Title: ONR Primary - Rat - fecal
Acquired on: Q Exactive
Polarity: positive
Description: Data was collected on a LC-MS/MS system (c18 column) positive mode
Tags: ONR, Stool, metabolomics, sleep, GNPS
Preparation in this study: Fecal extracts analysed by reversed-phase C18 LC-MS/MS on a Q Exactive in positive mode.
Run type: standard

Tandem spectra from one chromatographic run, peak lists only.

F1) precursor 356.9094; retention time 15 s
62.955(3)
80.948(5)
90.977(100)
169.193(3)
220.935(55)
288.921(12)
320.860(5)

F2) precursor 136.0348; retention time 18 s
75.936(3)
76.933(12)
84.960(9)
90.948(6)
91.054(3)
94.900(2)
94.943(4)
97.008(8)
99.003(14)
113.019(36)
117.959(11)
122.019(100)
136.035(35)

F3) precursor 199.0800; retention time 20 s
60.946(4)
74.097(100)
84.960(5)
95.022(10)
100.076(31)
103.142(4)
115.847(5)
116.852(4)
124.048(8)
128.951(9)
130.967(4)
138.027(85)
146.962(9)
148.977(6)
153.982(6)
172.833(5)
199.080(22)

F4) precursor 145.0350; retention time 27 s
59.941(2)
62.930(9)
72.937(5)
84.960(86)
85.963(5)
97.008(4)
100.112(7)
102.970(16)
103.956(8)
104.009(2)
113.964(6)
115.954(5)
116.952(3)
118.968(9)
120.981(5)
121.966(66)
122.019(100)
126.955(4)
130.982(4)
131.974(3)
133.964(4)

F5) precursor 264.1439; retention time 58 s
59.070(8)
84.960(8)
208.883(85)
226.893(100)
236.878(48)
254.887(11)

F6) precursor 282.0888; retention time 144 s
68.049(5)
92.049(4)
95.059(2)
108.044(37)
109.048(9)
110.059(2)
122.071(5)
124.087(68)
125.091(17)
126.093(3)
156.010(3)
157.013(5)
158.007(51)
159.010(7)
176.016(2)
188.028(3)
204.044(7)
205.047(12)
206.039(100)
207.043(18)
213.114(7)
214.115(2)
282.090(30)

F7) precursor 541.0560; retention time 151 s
68.050(2)
108.044(15)
116.028(3)
156.011(100)
271.032(58)
272.034(3)

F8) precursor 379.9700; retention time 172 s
108.044(100)
109.048(4)
130.065(40)
356.951(8)
374.963(55)
375.963(3)

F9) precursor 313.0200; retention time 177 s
65.039(9)
84.960(11)
93.034(13)
108.044(8)
120.045(23)
130.017(15)
136.040(30)
138.055(10)
148.051(18)
174.900(4)
184.007(100)
187.883(2)
192.910(18)
210.921(4)
220.906(8)
247.037(3)
248.900(31)
249.903(2)
266.911(16)

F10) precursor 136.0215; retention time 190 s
70.942(4)
76.933(3)
82.075(2)
90.955(2)
91.054(3)
107.050(2)
117.959(3)
136.022(100)

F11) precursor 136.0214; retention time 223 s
54.947(2)
70.942(4)
81.070(2)
91.054(3)
94.943(2)
107.049(5)
111.968(4)
136.022(100)

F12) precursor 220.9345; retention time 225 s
90.977(100)
123.973(5)
138.960(7)
156.969(14)

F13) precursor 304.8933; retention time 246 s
80.881(6)
90.977(100)
95.999(6)
127.851(6)
136.127(7)
156.983(7)
184.793(6)
253.879(12)

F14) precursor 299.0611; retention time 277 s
91.057(2)
213.222(2)
220.956(2)
253.880(10)
281.051(5)
283.030(13)
299.061(100)

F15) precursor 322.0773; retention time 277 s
71.096(2)
203.084(3)
281.052(11)
283.030(6)
299.061(100)
300.062(13)
312.929(3)
319.951(3)

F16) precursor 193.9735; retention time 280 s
58.066(29)
107.049(6)
111.968(11)
129.979(6)
135.044(100)

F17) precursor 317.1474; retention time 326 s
268.097(11)
269.100(25)
270.103(100)
271.105(19)
286.107(3)
287.110(11)
288.113(40)
289.115(8)

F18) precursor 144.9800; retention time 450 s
62.929(18)
103.956(12)
121.966(100)
144.982(7)

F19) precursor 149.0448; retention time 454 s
86.007(29)
108.045(41)
111.029(35)
121.029(57)
149.044(100)

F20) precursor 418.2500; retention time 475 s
64.978(3)
90.977(3)
132.918(3)
283.927(3)
385.212(3)
403.224(100)
404.227(6)
418.248(73)

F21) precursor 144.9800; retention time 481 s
62.929(18)
103.956(12)
121.966(100)
144.982(7)

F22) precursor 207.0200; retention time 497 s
115.964(100)
116.973(5)
133.975(31)
156.991(7)
165.991(8)
184.002(13)

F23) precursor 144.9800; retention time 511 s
62.929(18)
103.956(12)
121.966(100)
144.982(7)

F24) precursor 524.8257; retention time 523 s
52.897(5)
56.895(5)
156.164(6)
163.116(6)
184.889(100)
251.295(6)
252.876(82)
320.864(34)
363.264(8)

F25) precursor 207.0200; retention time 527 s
115.964(100)
116.053(2)
116.972(4)
133.975(34)
156.991(7)
165.991(9)
184.002(16)

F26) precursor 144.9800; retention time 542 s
62.929(18)
103.956(12)
121.966(100)
144.982(7)

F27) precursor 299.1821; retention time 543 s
59.928(6)
63.079(6)
65.052(5)
80.948(15)
82.945(9)
90.977(37)
162.998(8)
184.888(24)
253.178(9)
299.183(100)

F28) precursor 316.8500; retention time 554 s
62.054(5)
80.948(100)
87.977(8)
90.977(13)
132.141(6)

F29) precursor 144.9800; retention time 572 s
62.929(18)
103.956(12)
121.966(100)
144.982(8)

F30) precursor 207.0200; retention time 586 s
115.964(100)
116.972(4)
133.975(34)
156.991(6)
165.991(6)
184.002(14)

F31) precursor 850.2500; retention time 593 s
73.047(49)
75.027(4)
81.001(3)
91.057(100)
149.046(11)
167.056(25)
223.064(29)
225.043(23)
239.097(5)
266.199(3)
268.980(10)
281.052(10)
285.009(49)
297.083(3)
299.061(51)
300.063(5)
344.981(4)
355.070(88)
356.072(14)
359.030(39)
371.103(19)
373.083(6)
429.088(10)
546.141(4)

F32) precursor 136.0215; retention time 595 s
80.030(4)
94.065(14)
117.146(3)
136.022(100)

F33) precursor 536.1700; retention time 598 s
73.047(10)
91.057(23)
149.045(19)
167.055(46)
195.970(12)
223.064(5)
225.044(5)
239.095(9)
263.957(13)
281.051(15)
283.031(3)
299.061(100)
300.062(9)
331.945(3)
344.977(10)
359.028(8)
415.038(8)

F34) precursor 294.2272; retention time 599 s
59.050(6)
64.978(3)
90.977(100)
158.964(35)
184.889(12)

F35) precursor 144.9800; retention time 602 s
62.929(18)
103.956(14)
121.966(100)
144.982(8)

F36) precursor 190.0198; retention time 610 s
87.977(70)
104.008(100)
106.905(8)
108.905(9)
170.141(7)

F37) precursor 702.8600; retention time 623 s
68.890(3)
90.977(61)
158.964(58)
226.951(100)
294.938(6)
530.581(4)
657.017(4)

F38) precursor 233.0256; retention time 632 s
87.977(57)
104.008(100)
105.004(18)
142.033(4)
147.014(17)
172.985(4)
174.126(4)
210.899(8)

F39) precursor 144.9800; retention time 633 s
62.929(18)
103.956(13)
121.966(100)
144.982(7)

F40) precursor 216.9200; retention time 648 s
79.018(4)
80.948(100)
87.977(6)
90.977(30)
116.116(5)
121.076(5)
127.827(5)
173.803(7)
